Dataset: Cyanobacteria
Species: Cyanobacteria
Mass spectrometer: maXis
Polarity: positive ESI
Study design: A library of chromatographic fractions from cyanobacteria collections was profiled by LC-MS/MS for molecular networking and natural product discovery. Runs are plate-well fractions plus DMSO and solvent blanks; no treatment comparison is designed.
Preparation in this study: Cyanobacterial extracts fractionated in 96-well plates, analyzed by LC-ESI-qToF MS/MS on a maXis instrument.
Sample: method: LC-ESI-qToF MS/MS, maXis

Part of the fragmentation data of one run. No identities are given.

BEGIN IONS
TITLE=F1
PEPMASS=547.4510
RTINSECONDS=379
153.096 23
158.960 23
175.050 21
177.090 95
178.096 30
183.029 29
205.121 100
206.124 47
211.022 33
245.117 32
273.153 23
359.180 41
370.204 26
380.192 24
421.252 26
492.232 21
504.258 25
532.328 23
END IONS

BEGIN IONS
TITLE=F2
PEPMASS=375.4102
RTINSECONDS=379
93.930 25
130.998 29
131.087 31
139.107 26
149.097 59
163.111 28
174.009 23
177.030 23
195.099 26
196.963 31
240.163 28
271.171 28
299.204 25
301.142 24
309.210 28
329.082 25
341.148 24
373.237 100
END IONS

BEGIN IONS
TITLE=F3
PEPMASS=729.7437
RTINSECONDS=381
177.090 32
233.111 28
248.136 40
273.145 100
274.151 82
287.218 20
302.143 44
305.203 21
337.184 26
339.197 44
353.212 28
381.201 30
382.209 67
397.232 34
419.235 22
546.225 20
710.851 21
727.458 80
END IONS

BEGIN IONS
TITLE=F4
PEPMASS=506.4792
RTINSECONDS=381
121.105 55
131.082 46
136.111 50
149.100 44
151.092 50
192.099 75
212.118 50
236.134 61
292.231 44
303.162 46
323.121 50
330.673 52
335.029 50
425.139 49
425.426 50
441.349 47
504.250 100
504.322 54
END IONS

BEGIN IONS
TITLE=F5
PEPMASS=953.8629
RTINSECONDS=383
141.055 7
147.114 6
171.120 6
215.145 6
287.120 6
327.153 24
337.345 5
429.224 22
430.230 12
467.269 6
547.214 100
548.226 29
549.216 20
551.226 7
586.345 10
587.354 10
683.291 6
697.318 7
END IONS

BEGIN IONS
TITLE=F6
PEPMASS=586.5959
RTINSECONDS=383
145.098 12
148.115 12
169.081 13
181.101 12
224.136 18
301.153 34
302.138 19
350.221 12
360.155 12
373.206 40
401.202 100
402.205 39
418.204 16
456.207 14
473.258 20
507.719 13
543.317 13
571.726 13
END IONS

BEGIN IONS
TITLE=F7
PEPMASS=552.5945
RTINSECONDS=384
155.073 18
191.084 18
200.106 16
244.294 22
246.125 23
287.157 18
297.050 18
299.145 16
364.283 17
371.830 16
394.334 17
432.319 19
437.323 17
488.354 19
549.218 100
549.285 19
549.802 16
550.217 76
END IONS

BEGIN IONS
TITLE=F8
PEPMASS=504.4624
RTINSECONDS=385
109.103 58
164.106 85
166.086 53
169.026 52
177.062 55
192.099 91
211.135 56
215.089 52
309.671 50
319.109 53
359.203 51
361.701 50
371.189 50
444.227 100
486.358 87
494.782 55
502.344 51
502.377 77
END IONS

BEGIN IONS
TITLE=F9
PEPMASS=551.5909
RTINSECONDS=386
118.063 49
135.113 62
184.046 60
199.128 50
200.098 49
234.163 50
237.114 50
338.040 53
356.197 60
371.213 49
378.246 55
416.071 54
483.070 49
520.696 49
531.233 51
548.214 89
548.865 52
549.213 100
END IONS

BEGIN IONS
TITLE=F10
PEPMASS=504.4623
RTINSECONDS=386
129.067 59
149.095 88
175.142 54
177.857 54
192.109 53
273.907 54
291.164 55
302.123 54
311.228 55
360.174 62
397.098 53
408.258 67
430.324 58
458.322 64
466.719 60
485.343 76
499.094 70
502.394 100
END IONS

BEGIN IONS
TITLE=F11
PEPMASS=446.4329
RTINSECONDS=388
142.997 57
183.062 57
208.129 79
233.105 55
245.151 55
247.128 69
285.141 72
318.151 55
322.160 66
325.156 57
337.234 100
343.133 93
347.924 76
364.192 73
375.253 67
379.191 63
443.303 55
444.071 60
END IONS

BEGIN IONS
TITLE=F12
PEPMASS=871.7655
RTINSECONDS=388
181.024 8
295.122 9
371.156 9
381.157 15
395.175 11
446.244 100
447.244 31
448.242 38
449.242 15
495.220 9
509.235 12
571.242 8
581.249 11
585.264 8
586.451 8
681.319 15
757.356 11
869.431 11
END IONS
